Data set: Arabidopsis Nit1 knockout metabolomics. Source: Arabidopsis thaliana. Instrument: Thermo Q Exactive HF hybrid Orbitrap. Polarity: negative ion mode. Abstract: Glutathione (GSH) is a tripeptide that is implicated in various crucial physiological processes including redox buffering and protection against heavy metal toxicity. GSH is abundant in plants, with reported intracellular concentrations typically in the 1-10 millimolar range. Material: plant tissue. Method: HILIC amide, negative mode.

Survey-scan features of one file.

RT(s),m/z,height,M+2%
404,253.002,2.9e5,-
405,203.082,9.4e5,-
405,287.044,4.7e5,6
405,233.078,1.6e6,1
405,143.045,8.1e5,-
406,248.033,1.5e6,7
407,739.211,3.6e5,14
407,378.204,3.2e5,-
408,129.962,1.7e6,-
408,130.962,9.0e5,-
408,343.107,4.9e5,-
410,128.931,9.1e5,-
410,128.984,8.4e5,-
410,129.362,2.5e5,-
411,339.108,3.3e5,-
411,130.962,1.5e6,-
411,128.963,1.3e6,-
411,128.987,5.9e5,-
411,403.125,2.7e5,-
411,128.932,1.3e6,-
412,128.951,6.1e5,-
413,552.764,4.3e5,-
413,213.924,4.0e5,-
413,802.651,3.9e5,-
413,128.946,2.4e5,-
413,800.653,5.7e5,-
413,131.960,4.2e5,-
413,300.878,4.0e5,-
413,383.845,2.8e5,-
413,478.088,6.6e5,-
414,214.919,1.5e6,-
414,130.086,5.5e5,-
414,562.050,3.5e5,-
414,632.729,2.0e6,49
414,716.691,1.0e6,54
414,468.801,4.0e5,-
414,74.220,3.1e5,-
414,636.725,2.6e5,-
415,384.839,4.6e5,-
415,128.556,2.5e5,-
415,129.361,2.5e5,-
416,129.962,2.8e6,-
416,128.930,2.5e5,-
417,385.114,2.5e5,-
418,61.987,1.5e6,-
418,220.047,1.1e6,8
418,352.104,6.5e5,-
418,101.023,3.7e5,-
420,162.059,2.6e5,-
421,112.984,4.3e5,-
421,181.071,3.1e5,-
422,61.987,1.9e6,-
422,327.130,2.8e5,-
422,277.119,3.6e5,-
423,145.949,6.5e5,-
424,89.023,5.4e5,-
424,99.008,4.9e5,-
424,61.987,2.4e6,-
424,130.086,1.7e6,-
424,101.023,6.3e5,-
424,129.018,5.1e5,-
424,214.048,4.4e5,6
424,351.178,4.0e5,-
425,112.986,5.8e5,-
425,266.088,1.4e6,2
425,219.014,1.0e6,2
425,220.082,7.6e5,-
426,61.987,3.0e6,-
426,351.069,1.4e6,9
426,145.949,7.3e5,-
426,89.023,6.4e5,-
427,330.120,9.0e5,2
427,75.007,2.7e5,-
428,352.104,4.9e5,-
428,71.013,3.6e5,-
429,128.958,3.4e6,-
429,189.040,1.6e6,-
429,196.028,5.7e5,5
429,341.109,2.8e5,-
431,340.126,4.6e5,-
431,87.008,2.5e5,-
431,269.088,1.3e6,-
431,99.008,7.3e5,-
431,129.018,7.1e5,-
431,296.099,3.4e5,-
431,111.008,3.4e5,-
432,91.002,1.7e6,-
432,75.007,1.8e6,-
432,210.044,2.8e5,-
432,329.088,2.8e5,-
432,87.007,2.5e5,-
434,464.073,1.2e6,12
434,100.932,5.0e5,-
435,327.130,4.8e5,-
435,131.034,3.5e5,-
436,255.072,3.2e6,-
436,71.013,1.7e6,-
436,162.939,6.3e5,-
436,154.998,3.7e5,-
436,111.008,3.6e5,-
437,78.985,3.4e5,-
437,259.049,1.9e6,4
437,155.009,1.8e6,-
437,111.019,1.1e6,-
437,209.009,1.0e6,-
437,223.065,6.9e5,-
437,85.028,3.9e5,-
438,148.043,2.0e6,-
438,239.020,3.3e5,-
438,340.125,1.3e6,-
438,87.008,8.4e5,-
438,227.020,4.6e5,-
438,116.034,3.2e5,-
439,111.008,6.4e5,-
440,100.932,6.8e5,-
440,219.077,2.4e5,-
440,85.028,7.0e5,-
441,403.125,1.1e6,-
441,176.002,4.0e5,-
441,565.178,1.7e6,4
441,385.114,1.7e6,-
441,469.076,2.7e5,-
443,339.112,3.2e5,-
443,144.922,2.5e5,-
443,349.100,4.0e5,-
443,226.035,4.0e5,-
443,332.110,2.8e5,-
444,146.965,1.5e6,-
444,315.073,1.4e6,-
444,471.151,5.1e5,-
444,131.034,2.0e6,-
444,142.050,8.6e5,-
444,322.115,7.0e5,-
444,424.183,3.2e5,-
444,264.073,2.7e5,-
444,101.023,3.7e6,-
444,112.985,3.4e6,-
444,128.959,2.1e6,-
444,129.018,1.5e6,-
444,158.045,1.5e6,-
444,85.028,1.3e6,-
444,99.008,1.1e6,2
444,100.932,8.8e5,-
444,233.030,8.1e5,-
444,323.080,5.6e5,-
444,207.029,5.0e5,-
444,125.023,4.6e5,-
444,353.073,4.2e5,-
444,194.049,4.2e5,-
444,165.040,3.3e5,-
444,73.028,3.1e5,-
444,72.016,3.0e5,-
444,163.060,3.0e5,-
444,63.991,2.8e5,-
444,208.061,2.8e5,-
444,115.920,2.4e5,-
445,244.119,3.1e6,-
445,370.064,2.8e6,9
445,149.045,2.6e6,-
445,146.965,1.8e6,-
445,154.998,1.4e6,-
445,87.008,1.3e6,12
445,163.024,8.6e5,-
445,147.065,4.9e5,-
445,367.105,4.4e5,-
445,338.110,4.2e5,-
445,383.066,4.2e5,-
445,223.025,4.1e5,-
445,299.099,3.8e5,-
445,403.125,3.5e5,-
445,60.513,3.3e5,-
445,208.986,3.1e5,-
445,388.125,2.5e5,-
445,203.056,7.4e5,-
445,95.013,5.6e5,-
447,91.002,1.8e6,-
447,181.059,5.6e5,-
447,162.048,4.4e5,-
447,179.047,3.4e5,-
447,179.098,3.1e5,-
447,340.125,1.7e6,-
448,129.018,1.6e6,-
448,212.059,3.2e6,4
448,193.053,3.2e6,9
448,180.059,2.8e6,-
448,131.034,2.0e6,-
448,373.118,1.8e6,4
448,191.019,1.3e6,-
448,87.008,1.3e6,-
448,226.065,5.5e5,-
448,160.007,5.4e5,-
448,125.023,5.1e5,-
448,179.065,2.7e5,-
448,179.013,2.7e5,-
449,112.985,2.9e6,-
449,340.071,4.1e5,-
449,149.045,1.9e6,-
449,129.018,1.3e6,-
450,112.985,4.1e6,-
450,142.998,3.1e6,-
450,313.114,2.8e6,2
450,146.965,2.6e6,-
450,188.056,2.5e6,-
450,358.100,1.1e6,-
450,129.975,1.0e6,-
450,283.079,8.3e5,-
450,341.109,7.8e5,-
450,330.104,5.6e5,-
450,202.072,4.7e5,-
450,331.081,2.7e5,-
450,267.109,2.5e5,-
450,352.125,2.5e5,-
451,88.987,2.7e5,-
451,303.036,8.7e5,-
451,299.077,6.6e5,-
451,223.025,5.6e5,-
451,362.073,4.0e5,-
451,501.162,4.0e5,-
451,133.013,3.7e5,-
451,534.019,3.7e5,-
451,325.057,3.3e5,-
452,226.996,2.9e6,30
452,100.932,6.7e5,-
452,518.045,4.2e5,14
452,231.932,3.3e5,-
452,272.063,2.3e6,-
452,236.005,2.1e6,-
452,175.060,8.1e5,-
452,160.061,6.0e5,-
452,363.116,5.2e5,-
452,245.043,4.6e5,-
453,133.050,2.3e6,-
453,172.061,6.1e5,-
453,325.078,2.6e5,-
454,101.023,3.5e6,-
454,115.002,2.1e6,-
454,234.023,3.4e5,-
455,142.998,3.9e6,-
455,143.034,2.5e6,-
455,219.014,1.1e6,-
455,490.013,4.2e5,-
455,203.019,3.4e5,-
455,316.948,1.2e6,-
455,384.936,7.8e5,-
455,452.923,4.9e5,-
455,116.070,4.7e5,-
455,520.910,3.0e5,-
455,588.899,2.5e5,-
456,248.960,2.1e6,-
456,180.972,1.5e6,-
456,184.058,2.7e5,-
456,384.079,5.4e5,-
457,504.029,3.4e6,11
457,217.033,2.0e6,-
457,243.012,1.7e6,-
457,278.032,5.6e5,-
457,572.017,5.5e5,-
457,196.022,4.9e5,-
457,182.043,4.5e5,-
457,311.000,4.1e5,-
457,176.020,2.9e5,-
457,391.122,2.6e5,-
457,177.022,2.5e5,-
457,341.109,2.4e5,-
457,143.034,3.6e6,-
457,343.125,2.5e6,-
457,297.119,1.9e6,-
457,131.034,1.9e6,-
457,181.071,1.5e6,-
457,309.113,1.0e6,-
457,95.013,6.4e5,-
457,304.068,5.8e5,-
457,296.135,5.5e5,-
457,332.982,4.8e5,-
457,73.028,4.6e5,-
457,231.048,4.6e5,-
457,125.023,4.0e5,-
457,83.013,3.6e5,-
457,237.062,2.6e5,-
457,228.051,2.5e5,-
457,129.018,1.7e6,-
457,207.051,9.1e5,-
457,294.120,7.6e5,-
457,223.028,6.4e5,-
458,329.109,3.1e6,-
458,308.099,2.2e6,-
458,146.045,9.9e5,-
458,168.033,7.9e5,-
458,114.055,7.5e5,-
458,174.016,6.9e5,-
458,326.110,6.1e5,-
458,390.054,4.0e5,-
458,323.135,3.9e6,-
458,422.026,3.6e6,16
458,221.049,2.9e6,7
458,285.083,1.7e6,-
458,195.033,1.5e6,-
458,182.990,1.4e6,-
458,209.049,6.7e5,-
458,193.071,6.4e5,-
458,177.076,5.4e5,-
458,313.131,3.3e5,-
458,356.048,3.1e5,-
458,109.010,3.0e5,-
458,447.172,2.9e5,-
458,338.110,2.6e5,-
458,172.229,2.5e5,-
459,172.097,1.5e6,-
459,341.073,9.2e5,-
459,193.035,5.4e5,-
459,361.067,5.2e5,-
459,106.980,5.0e5,-
459,303.036,3.7e5,-
459,216.051,3.4e5,-
459,297.046,3.2e5,-
459,351.057,3.2e6,-
459,238.036,2.4e6,-
459,122.024,2.1e6,-
459,295.067,2.0e6,-
459,145.013,1.8e6,-
459,188.056,1.7e6,-
459,85.028,1.4e6,-
459,167.020,1.1e6,-
459,355.089,8.5e5,-
459,339.093,8.0e5,-
459,173.045,7.9e5,-
459,357.083,6.4e5,-
459,189.076,6.3e5,-
459,174.390,5.5e5,-
459,142.050,5.0e5,-
459,175.663,4.7e5,-
459,499.167,4.6e5,-
459,207.033,3.9e5,-
459,177.886,3.5e5,-
459,397.081,2.9e5,-
459,172.231,2.5e5,-
460,238.021,4.9e5,-
460,175.661,4.1e5,-
460,158.082,2.7e5,-
461,185.021,2.7e6,-
461,242.052,2.4e6,-
461,215.032,1.1e6,-
461,260.003,8.9e5,-
461,360.114,8.3e5,-
461,149.053,5.8e5,-
461,144.029,4.6e5,-
461,219.051,4.0e5,-
461,361.055,3.6e5,-
461,236.005,3.1e5,-
461,165.040,3.0e5,-
461,126.019,3.0e5,-
461,359.120,2.6e6,-
461,315.093,1.2e6,-
461,234.023,9.5e5,-
461,245.043,9.1e5,-
461,254.015,8.7e5,-
461,389.131,4.4e5,-
461,467.167,3.2e5,-
461,189.996,3.0e5,-
461,233.080,2.9e5,-
461,247.040,2.4e5,-
461,209.066,2.6e6,-
461,162.040,6.4e5,-
462,105.018,3.2e6,-
462,146.965,1.6e6,-
462,302.073,9.5e5,-
462,299.099,4.7e5,-
462,129.975,2.8e5,-
462,177.040,8.5e5,-
462,239.059,7.8e5,-
462,403.052,3.9e5,-
463,133.042,1.0e6,-
463,132.986,9.0e5,-
463,267.055,4.5e5,-
463,382.101,4.0e5,-
463,132.066,9.9e5,-
463,289.018,8.2e5,-
463,309.119,8.0e5,-
464,217.992,1.8e6,-
464,215.019,4.8e5,-
464,112.987,2.6e5,-
464,277.020,2.4e5,-
464,154.998,6.8e5,-
464,103.003,5.3e5,-
465,91.002,2.0e6,-
465,260.024,4.8e5,-
465,175.035,5.2e5,-
465,132.029,3.1e5,-
466,202.035,3.8e6,-
466,61.987,3.8e6,-
467,130.050,3.5e6,-
467,88.039,7.2e5,-
468,161.045,2.5e6,1
468,119.034,2.1e6,-
468,205.035,1.4e6,1
468,466.052,3.1e5,-
469,252.055,3.2e5,-
469,133.007,5.6e5,-
469,261.073,3.4e5,-
469,343.125,3.1e5,-
